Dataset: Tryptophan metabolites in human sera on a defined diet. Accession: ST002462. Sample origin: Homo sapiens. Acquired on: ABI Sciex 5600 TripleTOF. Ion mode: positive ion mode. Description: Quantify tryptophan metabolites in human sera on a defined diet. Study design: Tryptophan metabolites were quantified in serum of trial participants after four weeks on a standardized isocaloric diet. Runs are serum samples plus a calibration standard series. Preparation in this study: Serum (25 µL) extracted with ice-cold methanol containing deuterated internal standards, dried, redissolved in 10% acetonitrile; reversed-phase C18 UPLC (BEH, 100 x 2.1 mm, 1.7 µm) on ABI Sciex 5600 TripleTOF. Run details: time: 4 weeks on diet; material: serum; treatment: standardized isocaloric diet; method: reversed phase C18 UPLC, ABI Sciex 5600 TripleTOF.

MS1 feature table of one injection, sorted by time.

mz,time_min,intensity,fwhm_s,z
141.080,2.19,1.1e2,32,-
162.127,2.19,6.9e1,21,-
181.052,2.19,4.8e1,18,-
99.125,2.19,4.8e1,21,-
201.144,2.19,4.0e1,11,-
107.058,2.23,8.6e2,9,-
119.718,2.23,5.9e2,7,-
188.087,2.23,5.9e2,7,-
165.583,2.23,5.0e2,7,-
175.024,2.23,3.6e2,7,-
91.061,2.23,3.5e2,9,-
79.059,2.23,2.8e2,9,-
77.044,2.23,2.7e2,9,-
148.090,2.23,2.7e2,11,-
105.078,2.23,1.1e2,11,-
182.099,2.23,9.8e1,18,-
371.363,2.23,5.9e1,18,-
93.077,2.26,3.0e2,11,-
142.063,2.26,1.8e2,16,-
234.117,2.26,1.5e2,30,-
215.039,2.26,1.3e2,48,-
179.123,2.26,1.2e2,21,-
122.976,2.26,1.1e2,37,-
219.989,2.26,9.9e1,11,-
119.099,2.26,6.1e1,55,-
280.132,2.26,5.6e1,28,-
151.938,2.26,5.5e1,23,-
123.091,2.26,4.9e1,21,-
183.131,2.34,3.3e2,9,-
282.152,2.34,2.7e2,9,-
237.112,2.34,2.7e2,11,-
101.068,2.34,2.6e2,11,-
218.010,2.34,1.8e2,7,-
86.103,2.34,1.5e2,46,-
279.167,2.34,1.4e2,11,-
181.115,2.34,9.2e1,44,-
220.083,2.34,7.9e1,11,-
262.148,2.38,6.5e2,9,-
283.234,2.38,4.7e2,7,-
322.151,2.38,2.0e2,11,-
195.137,2.38,2.0e2,16,-
215.994,2.38,1.9e2,16,-
351.345,2.38,1.6e2,30,-
201.976,2.38,1.5e2,34,-
154.101,2.38,1.2e2,14,-
275.920,2.38,1.0e2,11,-
203.166,2.38,8.9e1,57,-
174.093,2.38,8.6e1,9,-
155.124,2.38,8.4e1,25,-
225.986,2.38,7.9e1,18,-
211.081,2.38,7.6e1,16,-
111.971,2.38,6.1e1,16,-
158.170,2.38,6.1e1,23,-
111.127,2.38,6.1e1,28,-
192.178,2.38,6.0e1,28,-
297.117,2.38,5.8e1,14,-
97.072,2.38,4.9e1,37,-
147.966,2.38,4.4e1,11,-
126.981,2.42,1.2e2,14,-
83.055,2.42,8.0e1,34,-
186.131,2.42,5.6e1,32,-
68.998,2.42,4.0e1,44,-
117.945,2.46,8.5e2,25,-
89.947,2.46,7.8e2,44,-
225.281,2.46,5.9e2,16,-
143.973,2.46,5.6e2,23,-
391.331,2.46,5.5e2,12,-
277.250,2.46,5.3e2,37,-
231.202,2.46,5.0e2,46,-
141.972,2.46,4.9e2,28,-
139.088,2.46,3.8e2,14,-
335.167,2.46,3.7e2,14,-
243.113,2.46,3.6e2,12,-
97.975,2.46,3.3e2,51,-
99.977,2.46,3.2e2,28,-
203.074,2.46,3.1e2,25,-
114.981,2.46,3.0e2,53,-
156.981,2.46,3.0e2,25,-
151.077,2.46,2.8e2,9,-
194.138,2.46,2.7e2,12,-
100.083,2.46,2.6e2,9,-
465.501,2.46,2.2e2,12,-
313.178,2.46,2.2e2,48,-
130.098,2.46,2.2e2,21,-
205.107,2.46,2.1e2,23,-
249.215,2.46,2.0e2,25,-
100.965,2.46,2.0e2,48,-
197.148,2.46,1.9e2,28,-
183.127,2.46,1.9e2,11,-
154.980,2.46,1.9e2,16,-
226.287,2.46,1.9e2,14,-
243.911,2.46,1.8e2,9,-
152.085,2.46,1.8e2,25,-
200.093,2.46,1.7e2,21,-
163.127,2.46,1.7e2,14,-
161.027,2.46,1.7e2,14,-
128.982,2.46,1.6e2,34,-
155.194,2.46,1.6e2,18,-
371.356,2.46,1.6e2,16,-
234.007,2.46,1.6e2,39,-
110.970,2.46,1.6e2,16,-
127.160,2.46,1.6e2,12,-
355.154,2.46,1.6e2,12,-
158.097,2.46,1.5e2,32,-
279.190,2.46,1.5e2,30,-
107.959,2.46,1.4e2,14,-
369.358,2.46,1.4e2,16,-
86.067,2.46,1.4e2,14,-
113.142,2.46,1.4e2,16,-
266.118,2.46,1.3e2,21,-
249.082,2.46,1.3e2,21,-
281.082,2.46,1.2e2,32,-
132.976,2.46,1.2e2,23,-
188.110,2.46,1.1e2,34,-
179.003,2.46,1.1e2,16,-
373.146,2.46,1.0e2,39,-
115.949,2.46,9.6e1,37,-
172.004,2.46,9.5e1,21,-
100.940,2.46,8.8e1,32,-
85.108,2.46,8.5e1,39,-
241.059,2.46,8.0e1,21,-
121.039,2.46,7.9e1,21,-
230.128,2.46,7.8e1,34,-
159.128,2.46,7.7e1,21,-
148.053,2.46,7.5e1,16,-
104.079,2.46,6.8e1,39,-
133.113,2.46,5.2e1,30,-
211.167,2.46,4.9e1,44,-
115.096,2.49,6.9e1,21,-
116.984,2.49,6.3e1,25,-
143.095,2.49,6.2e1,25,-
216.163,2.49,5.6e1,16,-
353.359,2.57,4.3e2,23,1
208.966,2.57,3.3e2,25,-
202.972,2.57,1.7e2,32,-
293.887,2.57,1.5e2,16,-
303.919,2.57,1.2e2,14,-
199.016,2.57,1.1e2,14,-
225.982,2.57,9.3e1,14,-
262.888,2.57,8.6e1,25,-
210.948,2.57,8.0e1,28,-
228.157,2.57,6.7e1,21,-
125.997,2.57,5.9e1,32,-
163.957,2.57,5.7e1,25,-
184.905,2.57,5.3e1,16,-
133.041,2.57,5.0e1,18,-
255.261,2.57,4.8e1,23,-
217.884,2.57,4.6e1,18,-
135.129,2.57,4.0e1,21,-
217.129,2.61,5.7e2,18,-
166.064,2.61,5.5e2,9,-
98.068,2.61,5.5e2,9,-
185.100,2.61,5.4e2,16,-
243.111,2.61,4.6e2,9,-
211.130,2.61,4.4e2,9,-
167.087,2.61,2.4e2,23,-
70.070,2.61,2.3e2,14,-
187.127,2.61,2.2e2,11,-
335.162,2.61,1.9e2,34,-
126.066,2.61,1.8e2,18,-
170.099,2.61,1.8e2,16,-
279.125,2.61,1.7e2,23,-
195.142,2.61,1.6e2,12,-
239.119,2.61,1.3e2,16,-
220.205,2.61,1.2e2,32,-
288.070,2.61,1.2e2,21,-
171.015,2.61,1.1e2,28,-
121.076,2.61,1.0e2,18,-
367.342,2.61,9.2e1,18,-
148.109,2.61,8.6e1,23,-
199.126,2.61,7.5e1,14,-
118.949,2.61,7.4e1,48,-
174.128,2.61,5.7e1,30,-
189.145,2.61,5.0e1,28,-
180.085,2.61,4.9e1,9,-
108.090,2.61,4.9e1,21,-
179.125,2.61,4.6e1,28,-
162.011,2.61,4.5e1,18,-
171.081,2.65,6.7e1,25,-
245.118,2.69,7.5e1,18,-
173.146,2.72,5.9e2,18,-
144.116,2.76,2.2e2,9,-
201.107,2.76,2.2e2,18,-
340.201,2.76,1.0e2,14,-
157.098,2.76,7.9e1,23,-
143.949,2.76,6.9e1,18,-
109.085,2.76,5.5e1,18,-
69.075,2.80,8.8e2,9,-
204.029,2.80,8.1e2,9,-
143.050,2.80,3.8e2,12,-
53.016,2.80,3.2e2,23,-
140.001,2.80,9.2e1,53,-
199.998,2.80,8.9e1,12,-
336.168,2.80,5.4e1,16,-
189.063,2.84,6.5e2,7,-
371.145,2.84,4.2e2,11,1
127.085,2.84,3.5e2,9,-
384.348,2.84,2.8e2,18,-
112.086,2.84,2.0e2,14,-
239.263,2.84,1.9e2,14,-
